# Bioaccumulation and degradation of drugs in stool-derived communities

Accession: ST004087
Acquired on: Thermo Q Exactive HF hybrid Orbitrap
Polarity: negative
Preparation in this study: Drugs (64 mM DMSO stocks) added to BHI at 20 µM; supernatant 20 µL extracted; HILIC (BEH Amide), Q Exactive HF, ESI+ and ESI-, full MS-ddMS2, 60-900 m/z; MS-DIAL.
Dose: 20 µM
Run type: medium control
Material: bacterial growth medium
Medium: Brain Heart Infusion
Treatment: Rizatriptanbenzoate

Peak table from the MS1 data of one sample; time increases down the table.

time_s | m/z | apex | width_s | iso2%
65 | 290.082 | 1.3e5 | 4 | -
66 | 212.104 | 7.9e5 | 7 | -
66 | 226.085 | 5.2e5 | 4 | -
66 | 293.076 | 2.9e5 | 5 | -
66 | 113.008 | 2.3e5 | 3 | -
66 | 295.053 | 2.1e5 | 5 | -
66 | 289.012 | 2.0e5 | 7 | -
66 | 111.008 | 1.7e5 | 3 | -
66 | 321.018 | 1.7e5 | 3 | -
66 | 319.039 | 1.3e5 | 4 | -
66 | 148.062 | 9.0e5 | 6 | -
66 | 325.013 | 3.7e5 | 6 | -
66 | 320.099 | 2.4e5 | 6 | -
66 | 206.013 | 2.2e5 | 12 | -
66 | 96.959 | 2.1e5 | 5 | -
66 | 200.092 | 1.9e5 | 4 | -
66 | 428.167 | 1.7e5 | 6 | -
66 | 279.018 | 1.7e5 | 9 | -
66 | 331.022 | 1.6e5 | 3 | -
66 | 160.841 | 1.5e5 | 5 | -
66 | 161.026 | 1.5e5 | 9 | -
66 | 317.007 | 1.5e5 | 6 | -
66 | 189.076 | 1.4e5 | 4 | -
67 | 317.135 | 2.5e5 | 5 | -
67 | 167.082 | 2.1e5 | 5 | -
67 | 272.162 | 1.4e5 | 5 | -
67 | 172.097 | 1.4e5 | 7 | -
67 | 255.135 | 1.4e5 | 6 | -
67 | 487.187 | 1.5e6 | 4 | -
67 | 475.181 | 2.3e5 | 4 | -
67 | 228.100 | 2.0e5 | 8 | -
67 | 472.188 | 1.8e5 | 4 | -
67 | 161.081 | 1.8e5 | 9 | -
67 | 509.169 | 1.5e5 | 4 | -
67 | 192.023 | 1.5e5 | 8 | -
67 | 162.839 | 1.4e5 | 5 | -
68 | 455.215 | 1.3e6 | 4 | -
68 | 202.108 | 7.9e5 | 7 | -
68 | 225.023 | 2.8e5 | 3 | -
68 | 568.299 | 2.0e5 | 6 | -
68 | 197.012 | 1.5e5 | 7 | -
68 | 126.055 | 1.4e5 | 10 | -
68 | 430.183 | 1.3e5 | 5 | -
68 | 367.112 | 1.3e5 | 5 | -
68 | 101.024 | 6.7e5 | 7 | -
68 | 477.197 | 1.8e5 | 4 | -
68 | 147.029 | 1.4e6 | 7 | -
68 | 174.077 | 1.4e6 | 4 | -
68 | 230.067 | 4.9e5 | 8 | -
68 | 263.080 | 2.8e5 | 5 | -
68 | 238.049 | 2.8e5 | 5 | -
68 | 186.077 | 2.5e5 | 10 | -
68 | 196.072 | 2.4e5 | 6 | -
68 | 327.028 | 2.3e5 | 6 | -
68 | 169.061 | 1.8e5 | 6 | -
68 | 500.216 | 1.4e5 | 4 | -
68 | 377.168 | 1.4e5 | 6 | -
69 | 403.184 | 2.2e5 | 15 | -
69 | 203.997 | 4.3e5 | 9 | -
69 | 248.078 | 1.9e5 | 8 | -
70 | 168.066 | 1.1e6 | 7 | -
70 | 316.065 | 2.5e5 | 6 | -
70 | 175.061 | 6.0e5 | 9 | -
70 | 292.103 | 5.2e5 | 8 | -
70 | 171.946 | 3.9e5 | 18 | -
70 | 182.093 | 3.6e5 | 8 | -
70 | 179.038 | 2.7e5 | 13 | -
70 | 502.231 | 2.1e5 | 9 | -
70 | 211.072 | 1.3e6 | 5 | -
70 | 376.165 | 4.7e5 | 17 | -
70 | 201.051 | 1.8e5 | 7 | -
71 | 157.011 | 2.2e5 | 6 | -
71 | 273.146 | 2.0e5 | 10 | -
71 | 296.125 | 1.7e5 | 9 | -
71 | 326.111 | 1.7e5 | 7 | -
71 | 213.124 | 6.4e5 | 16 | -
72 | 78.918 | 6.3e5 | 2 | -
72 | 80.916 | 1.2e6 | 2 | -
72 | 226.120 | 4.3e5 | 9 | -
72 | 258.092 | 2.8e5 | 7 | -
72 | 310.097 | 2.2e5 | 9 | -
72 | 364.152 | 2.0e5 | 8 | -
72 | 454.181 | 1.8e5 | 14 | -
72 | 424.150 | 1.5e5 | 15 | -
73 | 204.041 | 1.1e6 | 6 | -
73 | 378.162 | 1.8e5 | 14 | -
73 | 199.072 | 1.4e5 | 12 | -
73 | 185.056 | 1.3e5 | 10 | -
73 | 229.083 | 1.4e5 | 21 | -
73 | 319.945 | 1.4e5 | 4 | -
73 | 164.035 | 1.4e5 | 11 | -
73 | 115.920 | 9.7e5 | 15 | -
73 | 160.051 | 1.3e5 | 7 | -
74 | 345.121 | 5.2e5 | 9 | -
74 | 102.055 | 5.0e5 | 2 | -
74 | 75.008 | 1.3e5 | 13 | -
74 | 320.125 | 5.5e5 | 8 | -
74 | 149.045 | 5.1e5 | 5 | -
74 | 89.040 | 3.5e5 | 5 | -
74 | 195.051 | 3.1e5 | 5 | -
74 | 309.046 | 2.5e5 | 6 | -
74 | 116.996 | 2.4e5 | 4 | -
74 | 131.034 | 2.3e5 | 7 | -
74 | 354.046 | 2.2e5 | 5 | -
74 | 239.077 | 1.8e5 | 5 | -
74 | 204.791 | 1.5e5 | 10 | -
74 | 228.972 | 1.3e5 | 10 | -
74 | 223.072 | 1.3e5 | 11 | -
75 | 341.191 | 4.0e5 | 16 | -
75 | 311.044 | 2.3e5 | 7 | -
75 | 299.115 | 1.2e6 | 9 | -
75 | 309.028 | 2.8e5 | 9 | -
75 | 527.227 | 2.1e5 | 9 | -
75 | 444.181 | 1.6e5 | 16 | -
75 | 230.970 | 1.5e5 | 8 | -
76 | 257.114 | 6.5e5 | 15 | -
76 | 435.189 | 4.0e5 | 5 | -
76 | 89.009 | 3.0e5 | 4 | -
76 | 335.092 | 2.4e5 | 9 | -
76 | 321.071 | 1.9e5 | 8 | -
76 | 190.051 | 1.3e5 | 14 | -
76 | 227.117 | 1.3e5 | 4 | -
76 | 280.104 | 1.3e5 | 7 | -
76 | 226.986 | 3.7e5 | 4 | -
76 | 373.173 | 3.0e5 | 4 | -
76 | 356.044 | 2.1e5 | 6 | -
76 | 333.083 | 1.9e5 | 6 | -
76 | 259.055 | 1.8e5 | 4 | -
76 | 287.004 | 7.1e5 | 6 | 95
76 | 379.041 | 5.2e5 | 7 | -
76 | 381.039 | 5.1e5 | 6 | -
76 | 130.024 | 3.7e5 | 3 | -
76 | 224.988 | 3.2e5 | 5 | -
76 | 276.120 | 2.2e5 | 4 | -
77 | 183.113 | 5.3e5 | 12 | -
77 | 198.038 | 1.9e5 | 6 | -
77 | 450.189 | 1.9e5 | 7 | -
77 | 338.136 | 1.9e5 | 5 | -
77 | 215.067 | 1.4e5 | 15 | -
77 | 177.040 | 5.9e5 | 15 | -
77 | 358.162 | 3.3e5 | 5 | -
77 | 163.006 | 1.5e5 | 10 | -
78 | 82.953 | 6.5e5 | 16 | -
78 | 314.172 | 6.0e5 | 21 | -
78 | 261.109 | 2.2e5 | 3 | -
78 | 140.985 | 2.2e5 | 18 | -
78 | 394.099 | 5.1e5 | 9 | 90
78 | 227.165 | 2.4e5 | 3 | -
78 | 206.789 | 2.2e5 | 11 | -
78 | 229.976 | 1.6e5 | 5 | -
78 | 454.084 | 1.5e5 | 9 | -
78 | 345.719 | 1.3e5 | 7 | -
79 | 61.987 | 6.7e5 | 10 | -
79 | 296.687 | 4.3e5 | 7 | -
79 | 197.093 | 3.0e5 | 13 | -
79 | 307.030 | 2.5e5 | 10 | -
79 | 196.061 | 1.8e5 | 5 | -
79 | 222.765 | 1.7e5 | 11 | -
79 | 301.769 | 1.5e5 | 9 | -
79 | 241.758 | 1.3e5 | 10 | -
79 | 339.119 | 1.3e5 | 10 | -
79 | 182.045 | 5.3e5 | 10 | -
79 | 294.689 | 4.5e5 | 7 | -
79 | 331.012 | 4.3e5 | 7 | -
79 | 380.146 | 4.1e5 | 6 | -
79 | 250.739 | 3.8e5 | 8 | -
79 | 252.737 | 3.1e5 | 8 | -
79 | 297.028 | 2.8e5 | 6 | -
79 | 331.656 | 2.2e5 | 7 | -
79 | 287.706 | 2.1e5 | 5 | -
79 | 145.050 | 2.0e5 | 20 | -
79 | 377.603 | 1.7e5 | 5 | -
79 | 298.684 | 1.5e5 | 7 | -
79 | 329.014 | 3.9e5 | 7 | -
79 | 250.092 | 3.4e5 | 8 | -
79 | 335.110 | 2.3e5 | 4 | -
79 | 505.167 | 2.2e5 | 8 | -
79 | 375.605 | 2.1e5 | 5 | -
79 | 285.708 | 2.1e5 | 8 | -
79 | 329.658 | 1.8e5 | 4 | -
79 | 182.824 | 1.8e5 | 9 | -
80 | 283.978 | 6.0e5 | 6 | -
80 | 204.051 | 5.3e5 | 9 | -
80 | 250.057 | 4.5e5 | 9 | -
80 | 292.691 | 1.7e5 | 8 | -
80 | 341.054 | 1.6e5 | 7 | -
80 | 452.087 | 1.3e5 | 7 | -
80 | 100.933 | 1.1e6 | 30 | -
80 | 285.976 | 6.3e5 | 6 | -
80 | 171.041 | 5.7e5 | 5 | -
80 | 248.741 | 1.9e5 | 9 | -
80 | 373.607 | 1.5e5 | 5 | -
80 | 270.017 | 1.4e5 | 8 | -
81 | 295.030 | 2.5e5 | 7 | -
81 | 227.043 | 2.1e5 | 9 | -
81 | 507.165 | 1.6e5 | 8 | -
81 | 341.136 | 1.4e5 | 5 | -
81 | 356.146 | 2.8e5 | 4 | -
81 | 341.016 | 1.4e5 | 7 | -
82 | 241.002 | 6.2e5 | 4 | -
82 | 239.004 | 5.7e5 | 4 | -
82 | 199.108 | 3.3e5 | 13 | -
82 | 251.023 | 2.1e5 | 10 | -
82 | 219.077 | 7.2e5 | 9 | -
82 | 387.189 | 4.4e5 | 4 | -
82 | 307.012 | 2.6e5 | 4 | -
82 | 305.014 | 2.5e5 | 3 | -
82 | 115.920 | 1.2e6 | 21 | -
82 | 243.099 | 1.1e6 | 10 | -
82 | 475.183 | 5.6e5 | 5 | -
82 | 293.136 | 5.3e5 | 5 | -
82 | 477.199 | 4.5e5 | 10 | -
82 | 385.173 | 3.6e5 | 4 | -
82 | 489.200 | 2.5e5 | 5 | -
82 | 227.168 | 2.4e5 | 6 | -
82 | 283.996 | 1.6e5 | 11 | -
82 | 468.114 | 1.6e5 | 3 | -
82 | 409.173 | 1.5e5 | 5 | -
82 | 130.024 | 1.4e5 | 4 | -
83 | 425.241 | 9.4e5 | 11 | -
83 | 453.200 | 7.7e5 | 5 | -
83 | 287.994 | 1.9e5 | 10 | -
83 | 384.178 | 1.7e5 | 9 | -
83 | 421.173 | 1.6e5 | 4 | -
83 | 383.146 | 1.5e5 | 8 | -
83 | 337.004 | 1.4e5 | 4 | -
83 | 451.184 | 1.2e6 | 4 | -
83 | 202.018 | 3.3e5 | 8 | -
83 | 273.071 | 2.7e5 | 6 | -
83 | 325.013 | 2.6e5 | 6 | -
83 | 226.085 | 2.4e5 | 5 | -
83 | 511.183 | 2.1e5 | 5 | -
84 | 87.008 | 1.5e6 | 3 | -
84 | 135.054 | 4.1e5 | 12 | -
84 | 487.184 | 3.9e5 | 4 | -
84 | 430.147 | 2.8e5 | 5 | -
84 | 338.110 | 2.4e5 | 6 | -
84 | 96.008 | 1.8e5 | 7 | -
84 | 408.096 | 1.3e5 | 7 | -
84 | 382.162 | 6.0e5 | 5 | -
84 | 222.974 | 5.0e5 | 13 | -
84 | 316.151 | 3.1e5 | 4 | -
84 | 406.162 | 2.8e5 | 5 | -
84 | 359.146 | 2.8e5 | 6 | -
84 | 227.093 | 2.6e5 | 6 | -
84 | 240.028 | 2.6e5 | 9 | -
84 | 293.076 | 2.5e5 | 6 | -
84 | 432.163 | 2.4e5 | 7 | -
84 | 285.065 | 2.3e5 | 10 | -
84 | 165.066 | 1.8e5 | 7 | -
84 | 156.073 | 1.7e5 | 8 | -
84 | 158.070 | 1.5e5 | 8 | -
84 | 336.130 | 1.5e5 | 8 | -
84 | 182.996 | 5.2e5 | 11 | -
84 | 114.019 | 3.9e5 | 9 | -
84 | 181.098 | 3.1e5 | 6 | -
84 | 262.039 | 3.1e5 | 8 | -
84 | 426.244 | 2.5e5 | 8 | -
84 | 257.097 | 2.4e5 | 7 | -
84 | 391.136 | 1.5e5 | 6 | -
84 | 406.098 | 1.3e5 | 7 | -
85 | 133.022 | 1.1e6 | 7 | -
85 | 314.115 | 1.1e6 | 6 | -
85 | 270.099 | 3.4e5 | 5 | -
85 | 167.001 | 3.3e5 | 9 | -
85 | 133.056 | 3.0e5 | 5 | -
85 | 436.184 | 2.6e5 | 6 | -
85 | 388.188 | 2.2e5 | 8 | -
85 | 189.096 | 2.1e5 | 18 | -
85 | 361.126 | 1.8e5 | 6 | -
85 | 263.071 | 1.1e6 | 18 | -
85 | 313.141 | 3.8e5 | 5 | -
85 | 332.021 | 2.4e5 | 9 | -
85 | 157.061 | 1.6e5 | 6 | -
85 | 232.975 | 1.6e5 | 15 | -
85 | 306.120 | 1.5e5 | 9 | -
86 | 411.225 | 6.6e5 | 9 | -
86 | 267.109 | 3.4e5 | 8 | -
86 | 290.125 | 2.7e5 | 6 | -
86 | 257.078 | 2.3e5 | 8 | -
86 | 71.013 | 2.0e5 | 19 | -
86 | 182.057 | 1.8e5 | 7 | -
86 | 270.059 | 1.7e5 | 5 | -
86 | 358.199 | 1.7e5 | 7 | -
86 | 248.078 | 1.5e5 | 9 | -
86 | 144.923 | 7.6e5 | 32 | -
86 | 201.088 | 5.4e5 | 8 | -
86 | 367.162 | 3.4e5 | 5 | -
86 | 126.066 | 1.7e5 | 7 | -
86 | 116.920 | 1.7e5 | 26 | -
86 | 467.215 | 1.4e5 | 5 | -
86 | 224.054 | 1.3e5 | 5 | -
87 | 125.046 | 9.5e5 | 7 | -
87 | 133.021 | 9.2e5 | 5 | -
87 | 133.045 | 5.0e5 | 5 | -
87 | 303.083 | 2.2e5 | 8 | -
87 | 246.065 | 2.0e5 | 6 | -
87 | 274.130 | 1.8e5 | 9 | -
87 | 193.036 | 1.4e5 | 5 | -
87 | 344.146 | 1.3e5 | 7 | -
87 | 289.039 | 1.3e5 | 8 | -
87 | 100.933 | 1.1e6 | 8 | -
87 | 198.077 | 1.8e5 | 14 | -
87 | 168.102 | 1.4e5 | 9 | -
87 | 255.099 | 1.4e5 | 11 | -
87 | 159.046 | 4.9e5 | 13 | -
87 | 247.044 | 2.6e5 | 15 | -
87 | 215.973 | 2.6e5 | 11 | -
87 | 260.114 | 1.9e5 | 10 | -
87 | 213.088 | 1.7e5 | 13 | -
87 | 410.160 | 1.4e5 | 4 | -
87 | 373.162 | 1.3e5 | 6 | -
87 | 158.050 | 1.3e5 | 13 | -
88 | 216.087 | 1.5e6 | 5 | -
88 | 369.130 | 3.3e5 | 5 | -
88 | 218.026 | 1.7e5 | 8 | -
88 | 339.123 | 1.7e5 | 5 | -
88 | 246.088 | 4.5e5 | 7 | -
88 | 203.082 | 2.1e5 | 6 | -
88 | 298.104 | 1.7e5 | 5 | -
88 | 153.066 | 1.6e5 | 8 | -
88 | 325.185 | 1.3e5 | 16 | -
89 | 248.033 | 4.7e5 | 5 | -
89 | 316.107 | 4.0e5 | 7 | -
89 | 346.115 | 5.1e5 | 4 | -
89 | 248.023 | 4.0e5 | 8 | -
89 | 183.041 | 1.6e5 | 8 | -
90 | 258.062 | 3.7e5 | 5 | -
90 | 133.057 | 2.0e5 | 9 | -
90 | 250.030 | 1.7e5 | 5 | -
90 | 259.094 | 1.6e5 | 8 | -
90 | 439.183 | 1.3e5 | 5 | -
90 | 119.034 | 1.1e6 | 2 | -
90 | 454.183 | 5.5e5 | 5 | -
90 | 235.926 | 2.7e5 | 34 | -
90 | 176.082 | 2.6e5 | 9 | -
90 | 300.073 | 2.2e5 | 5 | -
90 | 245.045 | 1.7e5 | 7 | -
90 | 326.050 | 4.4e5 | 4 | -
90 | 152.035 | 3.0e5 | 5 | -
90 | 333.083 | 2.5e5 | 7 | -
90 | 398.193 | 2.0e5 | 8 | -
90 | 256.838 | 2.0e5 | 14 | -
90 | 311.169 | 1.6e5 | 9 | -
90 | 296.042 | 1.5e5 | 5 | -
90 | 232.939 | 1.3e5 | 9 | -
91 | 133.079 | 6.8e5 | 8 | -
91 | 310.120 | 3.9e5 | 8 | -
91 | 179.034 | 1.9e5 | 12 | -
92 | 223.020 | 2.2e5 | 39 | -
92 | 196.072 | 6.1e5 | 6 | -
92 | 270.066 | 4.7e5 | 6 | -
92 | 200.056 | 3.5e5 | 7 | -
92 | 214.108 | 2.9e5 | 12 | -
92 | 264.088 | 1.7e5 | 7 | -
92 | 189.033 | 9.3e5 | 6 | -
92 | 424.176 | 7.6e5 | 6 | -
92 | 184.043 | 2.8e5 | 6 | -
92 | 291.200 | 2.2e5 | 7 | -
93 | 120.037 | 6.4e5 | 2 | -
93 | 113.007 | 2.8e5 | 9 | -
93 | 229.037 | 1.7e5 | 6 | -
93 | 430.220 | 1.6e5 | 7 | -
93 | 362.092 | 1.6e5 | 8 | -
93 | 342.027 | 1.3e5 | 6 | -
93 | 376.181 | 2.8e5 | 8 | -
93 | 305.216 | 1.4e5 | 10 | -
94 | 133.021 | 5.6e5 | 3 | -
94 | 302.092 | 4.4e5 | 4 | -
94 | 277.184 | 2.5e5 | 7 | -
94 | 215.103 | 7.7e5 | 27 | -
94 | 470.161 | 2.6e5 | 7 | -
94 | 224.104 | 1.9e5 | 7 | -
94 | 500.225 | 1.8e5 | 8 | -
94 | 425.180 | 1.4e5 | 6 | -
95 | 431.161 | 1.8e5 | 6 | -
95 | 155.046 | 1.7e5 | 7 | -
95 | 348.076 | 1.7e5 | 4 | -
95 | 172.061 | 1.2e6 | 8 | -
95 | 236.056 | 6.5e5 | 7 | -
95 | 133.077 | 4.3e5 | 4 | -
95 | 128.071 | 4.1e5 | 8 | -
95 | 414.188 | 3.7e5 | 6 | -
95 | 159.007 | 2.6e5 | 12 | -
95 | 73.029 | 1.6e5 | 5 | -
95 | 270.110 | 1.4e5 | 7 | -
95 | 183.077 | 1.3e5 | 10 | -
95 | 177.022 | 8.2e5 | 11 | -
95 | 101.024 | 7.7e5 | 5 | -
95 | 218.960 | 5.4e5 | 5 | -
95 | 176.997 | 3.9e5 | 17 | -
95 | 191.001 | 3.8e5 | 7 | -
95 | 446.215 | 2.7e5 | 4 | -
95 | 252.948 | 2.7e5 | 21 | -
95 | 261.079 | 2.7e5 | 4 | -
95 | 187.022 | 2.6e5 | 5 | -
95 | 191.013 | 2.4e5 | 13 | -
95 | 147.026 | 2.1e5 | 5 | -
95 | 457.231 | 1.9e5 | 9 | -
95 | 299.016 | 1.7e5 | 15 | -
